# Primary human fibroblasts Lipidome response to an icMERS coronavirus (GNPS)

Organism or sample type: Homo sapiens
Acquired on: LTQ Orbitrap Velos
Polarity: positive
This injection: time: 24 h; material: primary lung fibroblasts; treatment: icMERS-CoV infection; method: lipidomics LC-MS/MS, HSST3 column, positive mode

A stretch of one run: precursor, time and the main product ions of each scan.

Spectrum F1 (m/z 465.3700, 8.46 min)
335.2488, 187
336.1250, 83
352.3595, 83
353.3900, 60
376.3300, 474
377.2835, 1000
378.2804, 975
379.1365, 85
405.3659, 157
407.3559, 112
433.3233, 115
446.4814, 62
447.3054, 532
448.3431, 123

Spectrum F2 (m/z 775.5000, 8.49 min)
171.1377, 65
398.2408, 604
399.2443, 1000
400.2471, 557

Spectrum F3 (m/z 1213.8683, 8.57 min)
601.7077, 275
634.9197, 180
654.0136, 214
663.5920, 213
858.8020, 258
916.8099, 217
931.6515, 303
1037.0913, 277
1125.8672, 203
1126.7485, 277
1129.1414, 202
1156.6989, 387
1169.5668, 408
1171.5878, 1000

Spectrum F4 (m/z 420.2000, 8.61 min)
123.1167, 232
163.0752, 152
180.1013, 78
220.1326, 1000
246.1489, 38
336.2272, 198
376.2590, 130
402.2747, 235
403.2108, 210

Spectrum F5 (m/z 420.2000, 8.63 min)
163.0812, 42
220.0902, 531
291.1313, 64
360.3821, 42
376.3061, 267
385.3297, 53
388.2184, 41
401.2996, 37
402.3081, 1000
403.2480, 528

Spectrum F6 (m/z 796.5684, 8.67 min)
421.4278, 660
536.3994, 268
605.5969, 238
691.4818, 218
711.4548, 214
735.1173, 220
736.6421, 338
760.6185, 235
764.4357, 550
765.4276, 452
769.0184, 355
778.5414, 1000
779.5190, 726
780.4418, 255

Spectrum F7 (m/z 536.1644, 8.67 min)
149.0446, 515
151.0724, 37
167.0551, 156
221.0837, 109
223.0631, 99
225.0423, 44
239.0941, 71
281.0507, 629
299.0612, 1000
326.9648, 60
341.0171, 80
344.9756, 254
359.0279, 163
415.0357, 389

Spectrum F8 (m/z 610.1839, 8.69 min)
149.0446, 159
167.0551, 48
221.0838, 248
239.0944, 165
266.9984, 35
281.0507, 125
285.0092, 282
299.0613, 218
344.9756, 46
355.0692, 1000
400.9841, 106
415.0357, 92
418.9944, 71

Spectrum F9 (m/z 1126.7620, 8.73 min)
265.2518, 297
507.3041, 267
596.6826, 244
823.7297, 274
855.4171, 247
889.1956, 303
939.6447, 349
1042.2581, 1000
1066.7668, 538
1068.9254, 227
1076.6239, 459
1077.8369, 283
1094.7092, 522
1109.8771, 452

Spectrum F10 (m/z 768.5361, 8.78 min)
300.9328, 186
347.0641, 170
348.9584, 198
458.1873, 152
460.2958, 143
495.7445, 147
501.3437, 186
518.2576, 161
572.9313, 202
627.7209, 272
704.9930, 135
734.5050, 215
750.3037, 431
751.5718, 1000

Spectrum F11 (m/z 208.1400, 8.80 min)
123.0801, 9
125.0707, 106
135.0802, 8
149.0957, 19
150.0995, 12
151.0751, 18
152.0786, 11
161.0958, 8
162.0993, 9
163.1114, 7
165.0907, 8
190.1330, 7
191.1176, 15
208.1437, 1000

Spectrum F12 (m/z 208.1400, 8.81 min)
126.1292, 94
137.0657, 54
149.0824, 32
151.0751, 40
152.0735, 37
165.0226, 50
179.1390, 32
180.1903, 1000
190.1231, 464
191.2121, 296
193.0008, 139

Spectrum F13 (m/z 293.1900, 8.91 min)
126.0548, 74
209.1280, 1000
210.1121, 467
218.1283, 86
219.1125, 288
275.1754, 167

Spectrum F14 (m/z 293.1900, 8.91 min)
209.2073, 1000
210.1983, 291
219.2022, 66
275.2047, 479

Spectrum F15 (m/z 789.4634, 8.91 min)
103.0388, 83
105.0697, 84
121.0647, 86
133.0856, 39
171.1376, 164
172.1411, 68
184.0731, 66
414.2057, 1000
432.2149, 194

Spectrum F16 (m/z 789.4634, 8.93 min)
414.2507, 1000
603.7155, 64
604.6282, 740
757.5382, 35
771.3269, 50
772.5447, 212

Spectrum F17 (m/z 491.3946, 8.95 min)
116.0907, 1000
171.1364, 82
319.1985, 40
376.2698, 954
403.1166, 63
431.2855, 129
433.3232, 107
445.1327, 52
446.4131, 77
447.2953, 53
459.2573, 112
473.2738, 397
474.3362, 221
482.7212, 116

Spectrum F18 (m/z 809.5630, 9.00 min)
412.0996, 157
433.2682, 304
434.3681, 925
461.5374, 174
525.7075, 303
561.5455, 161
624.7151, 1000
749.7250, 197
764.0612, 145
775.2374, 263
777.6914, 677
779.4897, 261
791.5756, 871
792.6246, 236

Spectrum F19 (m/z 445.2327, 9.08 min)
341.1311, 41
371.3127, 52
377.3247, 34
387.3212, 34
413.2299, 70
427.2272, 156
428.3211, 64
429.1345, 1000

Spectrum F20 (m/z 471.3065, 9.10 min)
102.0626, 582
123.0808, 119
184.1133, 473
302.1992, 446
371.2566, 116
383.2848, 72
385.1842, 113
411.2323, 143
413.3887, 120
424.3229, 1000
425.2367, 81
439.2519, 139
453.2939, 334
454.2720, 119

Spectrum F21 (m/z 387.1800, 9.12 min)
105.0503, 1000
119.0253, 109
127.0235, 257
145.0344, 68
233.0482, 98
245.1132, 66
263.0255, 263
265.0943, 178
281.0724, 861
313.2671, 70
327.3357, 81
351.2935, 65
355.1934, 92
369.2187, 310

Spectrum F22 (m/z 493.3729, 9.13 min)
102.1277, 39
116.1441, 36
118.1224, 1000
135.0802, 284
140.1429, 32
209.1154, 46
281.1249, 35
381.2463, 54

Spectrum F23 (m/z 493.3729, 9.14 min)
118.0899, 1000
361.0189, 84
377.2367, 95
380.4160, 99
381.3565, 193
433.2800, 425
434.3648, 93
435.3740, 485
447.4467, 87
457.4299, 82
461.3044, 419
465.5415, 97
475.3928, 982
476.4019, 246

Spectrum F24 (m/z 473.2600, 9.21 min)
102.0912, 1000
103.0946, 285
105.0698, 36
123.1167, 210
124.1200, 103
128.1068, 48
184.1692, 57
185.1729, 57
221.1507, 35
303.1985, 31
372.2189, 68
425.3101, 56

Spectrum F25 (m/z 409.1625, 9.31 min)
156.1068, 199
254.1644, 223
297.2408, 113
306.2215, 130
307.2645, 109
308.2953, 173
335.2542, 106
349.2278, 171
351.2654, 143
363.3579, 153
377.3944, 289
390.3138, 414
391.3174, 1000
392.2998, 566

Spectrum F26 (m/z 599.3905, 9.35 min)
102.0913, 471
123.1167, 68
128.1069, 27
184.1692, 50
216.1226, 472
242.1381, 20
298.2009, 92
302.1960, 113
385.2690, 97
416.2271, 62
467.3473, 41
599.3895, 1000

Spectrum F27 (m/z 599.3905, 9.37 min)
184.1555, 55
216.0331, 776
242.1545, 43
298.2491, 609
302.1495, 379
385.2736, 470
416.2422, 440
424.3219, 58
467.3787, 1000
538.3824, 57
539.4221, 44
541.3781, 47
567.2884, 81
581.5027, 135

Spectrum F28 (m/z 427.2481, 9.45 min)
101.0598, 77
111.0440, 194
119.0490, 287
123.0416, 117
123.1166, 129
129.0545, 102
168.1380, 264
202.1073, 184
237.1080, 78
284.1862, 75
335.1833, 106
343.1608, 187
353.1960, 84
410.2201, 1000

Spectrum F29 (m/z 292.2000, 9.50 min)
141.1279, 96
209.1491, 329
210.0781, 128
218.1319, 135
221.1800, 67
232.2690, 77
233.2461, 139
236.2376, 142
256.2644, 68
260.2351, 67
264.2408, 148
273.3059, 119
274.2246, 1000
275.2239, 453

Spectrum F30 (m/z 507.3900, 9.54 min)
132.0973, 1000
140.1216, 96
337.3271, 82
368.3659, 133
395.3329, 872
407.2909, 151
431.2784, 212
433.4175, 109
447.4372, 315
449.3744, 432
475.3535, 270
489.3220, 977
490.3860, 289
498.8941, 264
